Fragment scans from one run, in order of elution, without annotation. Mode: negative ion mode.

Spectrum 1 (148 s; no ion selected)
941.5000;100%
826.6000;97%
865.9000;94%
897.1000;94%
767.3000;94%
776.9000;94%
814.5000;94%
756.2000;94%
783.4000;94%
796.1000;94%
791.3000;94%
907.3000;94%
802.4000;94%
838.9000;94%
884.4000;94%
757.0000;94%
822.3000;94%
804.2000;94%
812.0000;94%
859.5000;94%

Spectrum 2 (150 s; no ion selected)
817.2000;100%
765.4000;78%
916.4000;78%
755.1000;78%
833.7000;78%
772.4000;78%
906.1000;78%
860.7000;78%
850.5000;78%
864.7000;78%
926.7000;78%
761.4000;78%
762.2000;78%
782.0000;78%
771.7000;78%
802.7000;78%
906.8000;78%
840.1000;78%
899.1000;78%
932.5000;78%

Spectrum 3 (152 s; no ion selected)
776.2000;100%
762.1000;77%
797.5000;73%
940.7000;73%
921.6000;72%
752.1000;72%
866.0000;72%
869.8000;72%
776.9000;72%
868.4000;72%
911.2000;72%
911.9000;72%
787.2000;72%
814.1000;72%
838.9000;72%
855.7000;72%
859.6000;72%
880.2000;72%
888.3000;72%
783.3000;72%

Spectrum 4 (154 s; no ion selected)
864.6000;100%
930.7000;100%
937.7000;100%
937.0000;100%
922.8000;99%
802.6000;99%
753.3000;99%
757.4000;99%
809.6000;99%
860.8000;99%
895.6000;99%
926.7000;99%
842.4000;99%
885.3000;99%
947.3000;99%
792.3000;99%
813.7000;99%
891.6000;99%
798.6000;99%
927.4000;99%

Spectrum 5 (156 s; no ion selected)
826.8000;100%
785.9000;79%
752.2000;78%
803.9000;78%
880.1000;78%
948.7000;78%
896.9000;78%
807.8000;78%
890.5000;78%
925.5000;78%
818.1000;78%
886.5000;78%
942.2000;78%
838.7000;78%
869.8000;78%
772.7000;78%
828.4000;78%
761.7000;78%
900.7000;78%
946.8000;78%

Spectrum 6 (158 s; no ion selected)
839.4000;100%
905.7000;77%
814.1000;68%
764.9000;67%
936.9000;63%
895.6000;63%
891.7000;63%
850.2000;63%
777.8000;63%
860.5000;63%
889.3000;63%
906.6000;63%
932.8000;63%
870.8000;63%
812.9000;63%
823.2000;63%
829.7000;63%
843.9000;63%
813.6000;63%
928.9000;63%

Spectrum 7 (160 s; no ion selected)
873.9000;100%
911.0000;97%
818.0000;96%
859.3000;96%
886.6000;96%
900.7000;96%
894.4000;96%
756.0000;96%
855.3000;96%
810.0000;96%
822.0000;96%
890.4000;96%
760.0000;96%
878.4000;96%
896.8000;96%
921.3000;96%
861.0000;96%
884.1000;96%
904.7000;96%
838.7000;96%

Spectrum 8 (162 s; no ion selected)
769.3000;100%
776.1000;70%
860.6000;70%
916.8000;69%
932.8000;69%
834.2000;69%
792.0000;69%
802.4000;69%
815.0000;69%
850.3000;69%
874.7000;69%
927.1000;69%
808.7000;69%
798.4000;69%
873.2000;69%
761.1000;69%
785.7000;69%
788.2000;69%
854.1000;69%
936.8000;69%

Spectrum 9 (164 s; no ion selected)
751.7000;100%
837.1000;76%
868.0000;68%
824.1000;67%
808.2000;67%
931.6000;66%
937.9000;66%
948.2000;66%
925.3000;66%
782.0000;66%
869.5000;66%
870.3000;66%
941.9000;66%
797.2000;66%
842.6000;66%
879.8000;66%
942.6000;66%
797.9000;66%
834.5000;66%
921.3000;66%

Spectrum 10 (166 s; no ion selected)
944.8000;100%
850.0000;86%
760.9000;82%
750.6000;82%
790.3000;82%
884.9000;82%
802.3000;82%
813.3000;82%
874.7000;82%
829.2000;81%
866.6000;81%
833.2000;81%
864.3000;81%
947.7000;81%
808.7000;81%
812.6000;81%
839.6000;81%
870.8000;81%
751.2000;81%
878.7000;81%

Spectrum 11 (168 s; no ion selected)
784.8000;100%
922.1000;92%
879.0000;65%
755.7000;62%
766.0000;62%
848.7000;62%
782.8000;62%
906.9000;62%
838.4000;62%
824.1000;62%
762.2000;62%
873.5000;62%
801.1000;62%
797.1000;62%
900.4000;62%
756.4000;62%
772.3000;62%
822.4000;62%
759.7000;62%
817.8000;62%

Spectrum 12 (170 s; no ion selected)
873.0000;100%
888.9000;100%
899.2000;100%
771.9000;100%
843.5000;100%
760.8000;100%
881.0000;100%
804.5000;100%
883.3000;100%
926.2000;100%
771.2000;99%
800.7000;99%
844.2000;99%
850.0000;99%
780.0000;99%
751.3000;99%
777.7000;99%
791.8000;99%
862.7000;99%
884.9000;99%

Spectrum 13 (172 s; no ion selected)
816.1000;100%
776.3000;100%
931.3000;100%
838.4000;100%
859.0000;100%
921.0000;100%
781.0000;100%
875.6000;99%
879.7000;99%
766.0000;99%
770.0000;99%
807.3000;99%
869.3000;99%
910.8000;99%
948.0000;99%
852.7000;99%
842.4000;99%
905.1000;99%
766.7000;99%
793.1000;99%

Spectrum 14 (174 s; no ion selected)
936.5000;100%
751.6000;96%
771.3000;90%
802.1000;83%
870.6000;83%
884.8000;82%
759.9000;82%
808.5000;82%
937.2000;82%
812.4000;82%
874.4000;82%
828.5000;82%
864.1000;82%
912.0000;82%
864.8000;82%
915.8000;82%
926.1000;82%
764.8000;82%
926.9000;82%
786.1000;82%

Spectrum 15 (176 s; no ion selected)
753.4000;100%
776.1000;80%
826.4000;80%
807.2000;79%
948.1000;79%
827.9000;79%
852.6000;79%
889.9000;79%
912.9000;79%
772.1000;79%
879.6000;79%
931.2000;79%
755.5000;79%
844.5000;79%
945.6000;79%
800.9000;79%
813.7000;79%
818.3000;79%
883.6000;79%
937.6000;79%

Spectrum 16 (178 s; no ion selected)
809.2000;100%
798.2000;81%
770.9000;73%
884.6000;73%
833.0000;73%
895.7000;72%
905.3000;72%
806.0000;72%
760.6000;72%
793.9000;72%
922.1000;72%
756.8000;72%
800.3000;72%
812.3000;72%
826.6000;72%
843.3000;72%
852.1000;72%
911.7000;72%
750.3000;72%
891.0000;72%

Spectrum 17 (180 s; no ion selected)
815.6000;100%
858.7000;88%
931.1000;88%
848.4000;88%
948.0000;88%
827.7000;88%
900.9000;88%
927.1000;88%
937.4000;88%
916.8000;88%
782.5000;88%
769.7000;88%
844.5000;88%
784.9000;88%
807.0000;88%
811.1000;88%
828.4000;88%
838.1000;88%
849.1000;88%
875.4000;88%

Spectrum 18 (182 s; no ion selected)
751.7000;100%
884.6000;95%
806.2000;73%
758.4000;73%
803.8000;72%
911.7000;72%
946.5000;72%
790.2000;72%
798.2000;72%
826.8000;72%
852.1000;72%
888.6000;72%
913.9000;72%
915.6000;72%
936.1000;72%
795.9000;72%
810.1000;72%
862.4000;72%
872.7000;72%
943.2000;72%

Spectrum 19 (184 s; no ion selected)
943.3000;100%
897.9000;100%
925.0000;100%
769.8000;100%
804.9000;100%
914.7000;100%
949.6000;100%
945.8000;99%
808.9000;99%
929.0000;99%
948.0000;99%
850.3000;99%
856.5000;99%
904.3000;99%
815.9000;99%
825.5000;99%
831.9000;99%
933.0000;99%
773.8000;99%
777.9000;99%

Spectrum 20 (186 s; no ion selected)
791.2000;100%
841.0000;99%
903.0000;99%
892.6000;99%
775.1000;99%
752.0000;99%
795.6000;99%
938.7000;99%
785.3000;99%
805.9000;99%
893.4000;99%
913.3000;99%
923.6000;99%
830.6000;99%
866.4000;99%
915.7000;99%
758.3000;99%
789.3000;99%
882.4000;99%
949.1000;99%

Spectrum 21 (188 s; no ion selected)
939.1000;100%
769.9000;100%
773.7000;100%
846.1000;100%
800.7000;99%
877.1000;99%
751.5000;99%
784.7000;99%
865.3000;99%
935.1000;99%
885.9000;99%
891.5000;99%
928.8000;99%
875.6000;99%
854.9000;99%
856.4000;99%
755.4000;99%
794.3000;99%
842.2000;99%
860.5000;99%

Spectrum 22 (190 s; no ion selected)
837.2000;100%
782.9000;58%
775.0000;58%
820.2000;58%
844.9000;58%
868.0000;58%
878.4000;58%
799.5000;58%
861.6000;58%
882.2000;58%
888.7000;58%
764.7000;58%
779.6000;58%
862.2000;58%
805.9000;58%
871.9000;58%
884.6000;58%
898.8000;58%
944.2000;58%
892.5000;58%

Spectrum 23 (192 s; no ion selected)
931.4000;100%
877.7000;99%
935.0000;95%
928.7000;95%
939.0000;95%
794.3000;95%
825.2000;95%
866.7000;95%
800.8000;95%
860.4000;95%
914.3000;95%
790.5000;95%
821.3000;95%
945.5000;95%
775.9000;95%
919.0000;95%
939.7000;95%
804.6000;95%
857.1000;95%
897.6000;95%

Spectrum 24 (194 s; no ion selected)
918.0000;100%
892.4000;97%
758.0000;96%
751.7000;96%
834.4000;96%
902.7000;96%
830.4000;96%
768.3000;96%
778.7000;96%
826.5000;96%
789.0000;96%
816.2000;96%
839.2000;96%
898.9000;96%
933.8000;96%
756.5000;96%
944.9000;96%
774.7000;96%
837.2000;96%
882.1000;96%

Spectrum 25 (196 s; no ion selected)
927.0000;100%
866.5000;100%
935.0000;99%
943.0000;99%
782.1000;99%
897.5000;99%
794.1000;99%
916.7000;99%
918.2000;99%
790.1000;99%
907.9000;99%
918.9000;99%
949.2000;99%
850.5000;99%
802.9000;99%
947.7000;99%
752.8000;99%
763.8000;99%
779.8000;99%
846.5000;99%

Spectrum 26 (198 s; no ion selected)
771.7000;100%
861.1000;84%
775.6000;83%
909.1000;72%
882.7000;72%
830.3000;72%
762.0000;72%
898.8000;72%
778.6000;71%
785.1000;71%
906.7000;71%
840.6000;71%
874.7000;71%
851.0000;71%
871.6000;71%
933.6000;71%
948.0000;71%
751.7000;71%
940.0000;71%
847.1000;71%

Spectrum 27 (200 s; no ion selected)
839.1000;100%
907.2000;74%
814.7000;61%
805.1000;61%
934.8000;61%
804.4000;60%
821.2000;60%
825.0000;60%
790.2000;60%
918.1000;60%
752.6000;60%
866.4000;60%
876.7000;60%
883.2000;60%
800.5000;60%
845.7000;60%
864.7000;60%
872.7000;60%
928.4000;60%
949.1000;60%

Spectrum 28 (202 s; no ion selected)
934.7000;100%
772.2000;67%
840.5000;67%
916.9000;67%
923.2000;67%
919.3000;67%
877.8000;67%
911.3000;67%
892.1000;67%
776.9000;67%
788.8000;67%
912.9000;67%
792.9000;67%
756.2000;67%
805.7000;67%
824.6000;67%
861.8000;67%
902.5000;67%
933.5000;67%
942.3000;67%

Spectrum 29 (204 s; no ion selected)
808.5000;100%
813.0000;92%
841.5000;89%
897.2000;89%
773.1000;89%
947.4000;89%
928.2000;89%
831.2000;89%
907.5000;89%
783.5000;89%
820.9000;89%
948.9000;89%
779.5000;89%
866.2000;89%
897.9000;89%
903.5000;89%
945.1000;89%
773.9000;89%
818.6000;89%
942.6000;88%

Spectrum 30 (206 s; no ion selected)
799.8000;100%
778.3000;100%
929.3000;100%
933.3000;100%
871.2000;100%
857.0000;99%
850.6000;99%
913.4000;99%
846.8000;99%
902.4000;99%
794.9000;99%
823.7000;99%
867.3000;99%
788.6000;99%
939.6000;99%
764.1000;99%
888.1000;99%
774.4000;99%
908.8000;99%
911.1000;99%

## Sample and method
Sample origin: Homo sapiens
Material: mammary epithelial stem-like cells
Strain: hMEC FL2
Method: P241-P369 scan
Project: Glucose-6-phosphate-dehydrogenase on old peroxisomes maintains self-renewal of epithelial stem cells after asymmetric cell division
